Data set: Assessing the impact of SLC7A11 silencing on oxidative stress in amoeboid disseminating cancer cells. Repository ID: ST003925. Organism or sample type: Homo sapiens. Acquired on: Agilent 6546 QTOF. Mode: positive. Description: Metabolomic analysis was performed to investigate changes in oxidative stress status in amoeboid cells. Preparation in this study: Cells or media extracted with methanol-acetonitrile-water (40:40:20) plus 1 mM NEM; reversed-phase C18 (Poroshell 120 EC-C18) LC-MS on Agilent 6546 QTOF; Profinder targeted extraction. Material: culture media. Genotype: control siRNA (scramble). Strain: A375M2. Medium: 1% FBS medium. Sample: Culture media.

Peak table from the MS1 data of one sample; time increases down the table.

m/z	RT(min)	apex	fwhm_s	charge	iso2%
499.051	10.09	9.2e3	5	-	-
144.092	10.09	8.6e3	7	-	-
730.291	10.09	8.5e3	5	-	-
1129.458	10.09	8.3e3	4	-	-
793.140	10.09	8.3e3	5	-	-
477.061	10.09	8.1e3	7	-	-
211.439	10.09	8.1e3	4	-	-
290.192	10.09	7.6e3	6	-	-
941.102	10.09	7.0e3	5	-	-
211.513	10.09	6.8e3	5	-	-
758.281	10.09	6.7e3	4	-	-
521.036	10.09	6.7e3	4	-	-
879.349	10.11	3.2e4	7	2	-
868.359	10.11	2.9e4	7	2	-
647.018	10.11	1.4e4	7	-	-
509.002	10.11	9.9e3	8	-	-
202.922	10.11	9.0e3	13	-	-
898.325	10.11	7.9e3	6	2	-
425.156	10.13	1.3e4	8	-	-
190.178	10.13	1.2e4	5	-	-
142.157	10.13	1.1e4	4	-	-
591.892	10.13	7.4e3	5	3	-
447.137	10.13	6.9e3	9	-	-
814.829	10.14	2.2e4	5	2	-
457.225	10.14	1.2e4	5	2	-
175.032	10.14	1.1e4	5	-	-
822.811	10.14	1.0e4	5	2	-
825.817	10.14	9.9e3	5	2	-
823.307	10.14	8.0e3	6	-	-
826.316	10.14	7.5e3	5	-	-
203.080	10.16	1.7e4	6	-	-
426.126	10.16	1.6e4	6	-	-
533.212	10.16	1.4e4	6	1	-
490.170	10.16	1.4e4	5	-	-
803.838	10.16	1.4e4	5	2	-
274.104	10.16	1.2e4	5	-	-
454.125	10.16	1.2e4	8	-	-
267.075	10.16	1.1e4	4	-	-
806.205	10.16	1.1e4	7	-	-
635.149	10.16	1.0e4	11	1	-
666.386	10.16	7.1e3	5	-	-
476.115	10.18	4.5e4	5	1	14
217.062	10.18	3.8e4	5	-	-
527.121	10.18	3.4e4	5	1	10
352.060	10.18	3.3e4	6	1	11
220.040	10.18	2.5e4	5	-	-
401.572	10.18	2.2e4	11	2	-
180.035	10.18	2.0e4	6	-	-
202.082	10.18	1.9e4	5	-	-
176.068	10.18	1.7e4	4	-	-
643.103	10.18	1.6e4	6	1	-
382.599	10.18	1.6e4	6	2	-
962.131	10.18	1.6e4	11	1	37
763.189	10.18	1.5e4	10	-	-
122.026	10.18	1.4e4	5	-	-
808.153	10.18	1.3e4	13	1	40
583.288	10.18	1.3e4	5	-	-
202.030	10.18	1.3e4	6	-	-
231.041	10.18	1.2e4	6	-	-
130.048	10.18	1.2e4	6	-	-
1000.077	10.18	1.1e4	11	1	34
984.111	10.18	1.0e4	12	1	-
803.140	10.18	1.0e4	11	1	-
367.063	10.18	9.9e3	6	-	-
303.049	10.18	9.7e3	5	-	-
116.069	10.18	9.2e3	6	-	-
189.067	10.18	8.3e3	7	-	-
295.072	10.18	7.8e3	4	-	-
133.052	10.18	7.5e3	12	-	-
142.031	10.18	7.5e3	6	-	-
487.115	10.18	7.5e3	7	-	-
646.149	10.18	7.0e3	7	-	-
1154.059	10.18	6.8e3	10	1	-
358.074	10.18	6.8e3	5	-	-
980.111	10.18	6.8e3	10	-	-
627.125	10.18	6.7e3	6	-	-
289.098	10.18	6.7e3	5	-	-
508.527	10.18	6.2e3	16	2	-
1006.095	10.18	6.1e3	12	-	-
180.100	10.19	2.9e4	4	-	-
608.379	10.19	1.4e4	4	-	-
196.915	10.19	7.5e3	10	-	-
1016.040	10.19	7.0e3	9	-	-
830.133	10.19	6.1e3	10	-	-
113.022	10.21	2.1e4	19	-	-
575.124	10.21	1.1e4	9	1	-
629.307	10.21	8.5e3	5	-	-
337.049	10.21	7.3e3	18	-	-
144.064	10.21	6.8e3	8	-	-
978.099	10.23	2.8e4	10	1	25
802.138	10.23	2.5e4	11	-	-
573.215	10.23	2.2e4	5	1	-
141.064	10.23	1.9e4	7	-	-
593.174	10.23	1.3e4	6	1	-
317.086	10.23	1.2e4	5	-	-
515.019	10.23	1.0e4	8	-	-
100.075	10.23	8.9e3	6	-	-
100.038	10.23	8.9e3	6	-	-
372.148	10.23	7.9e3	5	-	-
717.380	10.23	7.5e3	7	-	-
336.119	10.23	7.2e3	8	-	-
211.440	10.23	6.6e3	4	-	-
141.101	10.24	4.7e4	6	1	-
579.232	10.24	3.9e4	4	1	-
727.196	10.24	3.9e4	5	-	-
535.258	10.24	3.6e4	5	1	20
835.367	10.24	3.2e4	4	1	-
807.373	10.24	3.2e4	5	1	-
557.244	10.24	2.7e4	5	1	-
829.353	10.24	2.4e4	4	1	-
325.121	10.24	2.0e4	7	-	-
647.018	10.24	2.0e4	6	1	-
114.054	10.24	1.9e4	6	-	-
851.338	10.24	1.9e4	4	1	-
170.108	10.24	1.8e4	6	-	-
455.079	10.24	1.8e4	6	1	-
110.974	10.24	1.5e4	8	-	-
509.003	10.24	1.2e4	9	-	-
211.402	10.24	1.1e4	5	-	-
457.069	10.24	1.1e4	7	-	-
765.143	10.24	1.1e4	6	-	-
156.091	10.24	1.1e4	4	-	-
668.997	10.24	1.0e4	7	-	-
857.356	10.24	9.2e3	6	-	-
813.377	10.24	8.4e3	4	-	-
249.088	10.24	8.2e3	6	-	-
215.137	10.24	8.1e3	9	-	-
137.069	10.24	7.7e3	6	-	-
211.457	10.24	7.2e3	5	-	-
941.105	10.24	6.9e3	4	-	-
102.054	10.24	6.7e3	10	-	-
690.980	10.24	6.6e3	7	-	-
141.137	10.24	6.5e3	6	-	-
124.038	10.24	6.1e3	5	-	-
493.037	10.26	2.9e4	7	-	-
341.098	10.26	1.3e4	6	-	-
509.212	10.26	7.2e3	6	-	-
684.964	10.26	7.0e3	16	-	-
223.091	10.28	1.0e4	7	-	-
390.878	10.31	3.1e4	55	-	-
673.333	10.31	1.4e4	5	1	-
503.189	10.31	1.3e4	6	-	-
130.085	10.31	1.3e4	6	-	-
242.031	10.31	1.0e4	7	-	-
713.415	10.31	9.7e3	6	1	-
218.887	10.31	9.2e3	24	-	-
267.118	10.31	9.1e3	5	-	-
516.309	10.31	8.3e3	5	2	-
322.173	10.31	7.4e3	5	-	-
158.079	10.31	7.2e3	7	-	-
109.942	10.31	6.9e3	28	-	-
450.806	10.31	6.5e3	21	-	-
269.109	10.31	6.4e3	11	-	-
328.126	10.33	3.7e4	7	1	-
300.131	10.33	3.6e4	8	-	-
176.969	10.33	2.9e4	25	-	-
102.924	10.33	2.6e4	25	-	-
652.404	10.33	2.1e4	5	-	-
627.314	10.33	1.7e4	6	1	-
428.825	10.33	1.5e4	24	-	-
412.858	10.33	1.5e4	44	-	-
746.180	10.33	1.4e4	10	1	18
158.058	10.33	1.3e4	6	-	-
180.061	10.33	1.1e4	26	-	-
298.868	10.33	1.1e4	10	-	-
148.074	10.33	8.0e3	7	-	-
140.949	10.33	7.8e3	24	-	-
226.054	10.33	7.5e3	7	-	-
262.113	10.33	7.5e3	4	-	-
246.932	10.33	7.4e3	27	-	-
103.053	10.33	6.3e3	15	-	-
236.898	10.34	3.1e4	24	-	-
340.175	10.34	2.6e4	5	2	-
534.116	10.34	1.9e4	6	1	-
180.928	10.34	1.1e4	27	-	-
491.295	10.34	7.6e3	5	-	-
374.901	10.34	7.3e3	60	-	-
282.890	10.34	6.3e3	17	-	-
116.940	10.36	2.1e4	24	-	-
198.938	10.36	1.4e4	27	-	-
453.339	10.36	1.2e4	6	1	-
647.404	10.36	1.1e4	6	1	-
158.959	10.38	4.8e4	25	-	-
1032.972	10.38	9.0e3	5	2	-
126.935	10.38	8.3e3	19	-	-
117.930	10.38	7.3e3	24	-	-
386.188	10.39	1.2e4	9	-	-
412.084	10.39	1.1e4	13	-	-
587.146	10.39	9.0e3	10	1	-
703.466	10.39	7.5e3	5	-	-
258.880	10.39	6.8e3	20	-	-
295.112	10.41	1.6e4	7	1	-
345.139	10.41	1.1e4	8	-	-
566.421	10.41	7.9e3	6	-	-
323.157	10.41	7.7e3	6	-	-
824.215	10.43	4.5e4	7	1	22
490.119	10.43	2.4e4	7	1	-
665.181	10.43	1.6e4	7	1	-
846.195	10.43	1.1e4	8	1	26
878.326	10.43	8.4e3	6	2	-
870.343	10.43	7.4e3	7	2	-
309.127	10.43	6.7e3	12	-	-
361.078	10.43	6.4e3	8	-	-
239.964	10.43	6.1e3	31	-	-
260.183	10.44	1.7e4	5	-	-
696.431	10.44	1.5e4	5	-	-
881.333	10.44	8.8e3	5	2	-
717.360	10.44	6.6e3	5	-	-
318.139	10.46	4.8e4	6	1	-
671.340	10.46	1.3e4	6	1	-
434.841	10.48	1.1e4	22	-	-
470.182	10.48	9.5e3	6	-	-
175.041	10.48	7.2e3	9	-	-
136.930	10.48	6.7e3	23	-	-
366.959	10.49	3.0e4	11	1	-
382.924	10.49	2.3e4	14	1	-
473.103	10.49	1.5e4	8	1	-
252.863	10.49	1.1e4	13	-	-
125.026	10.49	7.6e3	14	-	-
350.982	10.49	6.4e3	13	-	-
321.059	10.51	3.2e4	9	1	-
388.941	10.51	1.6e4	12	-	-
169.016	10.51	9.2e3	13	-	-
242.915	10.51	9.1e3	16	-	-
534.967	10.51	7.1e3	9	-	-
467.085	10.51	6.6e3	5	-	-
157.015	10.53	1.7e4	11	-	-
294.102	10.53	1.4e4	12	-	-
248.097	10.53	1.0e4	12	-	-
210.042	10.53	7.6e3	12	-	-
456.822	10.53	7.2e3	22	-	-
237.002	10.53	6.5e3	14	-	-
745.412	10.54	4.8e4	5	1	-
267.154	10.54	8.2e3	7	-	-
740.455	10.54	7.9e3	5	1	-
384.201	10.56	4.3e4	5	2	-
715.365	10.58	6.4e3	4	-	-
272.183	10.59	1.6e4	5	-	-
232.026	10.59	1.1e4	7	-	-
1034.285	10.59	6.8e3	5	-	-
270.074	10.61	1.7e4	5	-	-
238.043	10.61	1.1e4	7	-	-
824.219	10.61	9.0e3	6	-	-
407.987	10.61	8.0e3	8	-	-
776.403	10.61	7.9e3	5	-	-
970.001	10.61	7.6e3	5	2	-
504.175	10.61	7.5e3	5	-	-
686.519	10.61	6.7e3	4	2	-
827.832	10.61	6.4e3	4	-	-
1019.783	10.63	4.4e4	5	2	-
816.628	10.63	3.3e4	6	-	-
1025.528	10.63	3.1e4	6	2	-
1025.278	10.63	2.8e4	6	2	-
1020.533	10.63	2.7e4	7	-	-
816.830	10.63	2.4e4	6	-	-
815.827	10.63	2.4e4	6	-	-
1025.777	10.63	2.3e4	6	-	-
353.113	10.63	2.2e4	4	-	-
1031.021	10.63	2.1e4	5	-	-
1019.532	10.63	2.1e4	6	-	-
820.625	10.63	1.8e4	5	-	-
820.822	10.63	1.6e4	5	-	-
820.423	10.63	1.3e4	6	-	-
384.149	10.63	1.2e4	4	-	-
823.618	10.63	1.2e4	4	-	-
1030.777	10.63	1.2e4	6	2	-
824.017	10.63	1.2e4	5	-	-
798.621	10.63	1.1e4	5	-	-
1026.277	10.63	1.1e4	8	-	-
798.821	10.63	1.1e4	5	-	-
823.821	10.63	1.1e4	6	-	-
776.007	10.63	1.1e4	5	-	-
821.026	10.63	1.1e4	4	-	-
799.024	10.63	1.1e4	4	-	-
273.147	10.63	1.1e4	5	-	-
776.203	10.63	1.0e4	4	-	-
322.114	10.63	9.9e3	5	-	-
196.056	10.63	9.7e3	5	-	-
1029.265	10.63	8.7e3	6	2	-
1030.518	10.63	8.6e3	5	2	-
1026.523	10.63	8.2e3	4	-	-
998.269	10.63	7.8e3	5	-	-
347.061	10.63	7.7e3	7	-	-
297.085	10.63	7.6e3	8	-	-
1078.757	10.63	6.8e3	4	-	-
336.132	10.63	6.7e3	5	-	-
969.755	10.63	6.6e3	5	2	-
1359.704	10.63	6.5e3	4	-	-
1069.515	10.63	6.3e3	5	-	-
406.214	10.64	2.2e4	4	-	-
701.487	10.64	1.6e4	5	1	-
197.987	10.64	1.5e4	14	-	-
438.202	10.64	1.2e4	4	-	-
1025.027	10.64	1.2e4	6	-	-
167.054	10.64	8.5e3	4	-	-
623.973	10.64	8.1e3	5	-	-
998.017	10.64	7.6e3	6	2	-
353.153	10.64	7.0e3	17	-	-
125.999	10.64	7.0e3	12	-	-
1036.517	10.64	6.9e3	5	-	-
1029.515	10.64	6.7e3	9	2	-
132.101	10.64	6.7e3	6	-	-
158.025	10.66	4.1e4	14	-	-
184.041	10.66	3.0e4	14	-	-
586.028	10.66	2.8e4	13	1	-
328.111	10.66	2.8e4	14	1	-
202.051	10.66	2.7e4	14	-	-
789.437	10.66	2.3e4	6	1	-
336.149	10.66	2.2e4	7	-	-
260.183	10.66	2.2e4	5	-	-
315.157	10.66	2.0e4	5	1	-
408.116	10.66	1.9e4	5	-	-
608.008	10.66	1.3e4	6	-	-
293.144	10.66	1.2e4	6	-	-
213.085	10.66	1.2e4	13	-	-
199.052	10.66	9.4e3	13	-	-
761.990	10.66	8.3e3	7	-	-
250.112	10.66	8.3e3	8	-	-
344.124	10.66	8.0e3	13	-	-
510.287	10.66	7.5e3	5	-	-
570.052	10.66	7.3e3	12	-	-
781.176	10.66	7.2e3	4	-	-
592.041	10.66	7.0e3	13	-	-
351.117	10.66	6.9e3	6	-	-
386.134	10.68	2.5e4	6	1	-
201.067	10.68	2.4e4	14	-	-
212.035	10.68	2.2e4	13	-	-
366.076	10.68	2.0e4	13	1	-
110.974	10.68	1.5e4	8	-	-
181.095	10.68	1.2e4	8	-	-
841.442	10.68	1.2e4	6	-	-
314.168	10.68	1.2e4	9	-	-
841.235	10.68	1.1e4	8	-	-
390.155	10.68	1.0e4	6	-	-
841.041	10.68	8.3e3	5	1	-
672.220	10.68	7.2e3	5	-	-
1056.790	10.68	7.1e3	10	-	-
849.262	10.68	6.8e3	13	1	-
688.186	10.68	6.3e3	5	-	-
247.072	10.68	6.2e3	14	-	-
557.248	10.69	1.7e4	5	-	-
1051.039	10.69	1.4e4	9	2	-
835.368	10.69	1.4e4	4	-	-
573.214	10.69	1.1e4	5	-	-
481.171	10.69	1.1e4	9	-	-
232.042	10.69	1.1e4	13	-	-
579.232	10.69	8.9e3	4	-	-
849.273	10.69	6.6e3	9	-	-
842.167	10.69	6.4e3	6	-	-
841.429	10.69	6.2e3	9	-	-
551.233	10.71	4.3e4	5	1	-
295.093	10.71	3.9e4	7	1	-
141.101	10.71	3.9e4	7	-	-
183.147	10.71	3.2e4	7	-	-
1051.296	10.71	1.9e4	6	2	-
655.162	10.71	1.7e4	6	1	-
1052.539	10.71	1.6e4	7	2	-
114.054	10.71	1.4e4	7	-	-
1051.048	10.71	1.4e4	7	2	-
727.194	10.71	1.3e4	5	-	-
807.372	10.71	1.2e4	5	-	-
493.036	10.71	1.2e4	7	-	-
829.354	10.71	1.1e4	4	-	-
940.079	10.71	9.7e3	9	1	-
509.003	10.71	9.7e3	7	-	-
647.018	10.71	8.9e3	7	-	-
100.038	10.71	8.0e3	5	-	-
457.068	10.71	7.8e3	6	-	-
165.062	10.71	7.7e3	7	-	-
1050.789	10.71	7.0e3	5	-	-
341.099	10.71	6.8e3	7	-	-
841.033	10.71	6.5e3	8	1	-
749.164	10.71	6.5e3	4	-	-
645.188	10.71	6.3e3	6	-	-
268.043	10.71	6.2e3	5	-	-
112.111	10.73	4.9e4	7	1	-
143.080	10.73	4.4e4	7	-	-
261.019	10.73	4.0e4	8	1	-
274.094	10.73	3.2e4	8	1	-
1052.793	10.73	2.5e4	7	-	-
158.116	10.73	2.5e4	7	-	-
649.147	10.73	2.2e4	6	1	-
535.257	10.73	1.8e4	5	1	-
825.108	10.73	1.7e4	6	1	-
905.285	10.73	1.6e4	4	-	-
1053.293	10.73	1.6e4	7	-	-
666.205	10.73	1.6e4	7	1	-
170.108	10.73	1.5e4	6	-	-
141.065	10.73	1.4e4	7	-	-
633.176	10.73	1.4e4	6	1	-
265.113	10.73	1.2e4	10	-	-
138.090	10.73	1.2e4	6	-	-
197.058	10.73	1.1e4	8	-	-
211.385	10.73	1.1e4	4	-	-
455.079	10.73	9.7e3	7	-	-
553.001	10.73	9.5e3	8	-	-
753.075	10.73	8.8e3	7	1	-
502.103	10.73	8.7e3	4	-	-
251.100	10.73	7.6e3	8	-	-
115.085	10.73	7.6e3	4	-	-
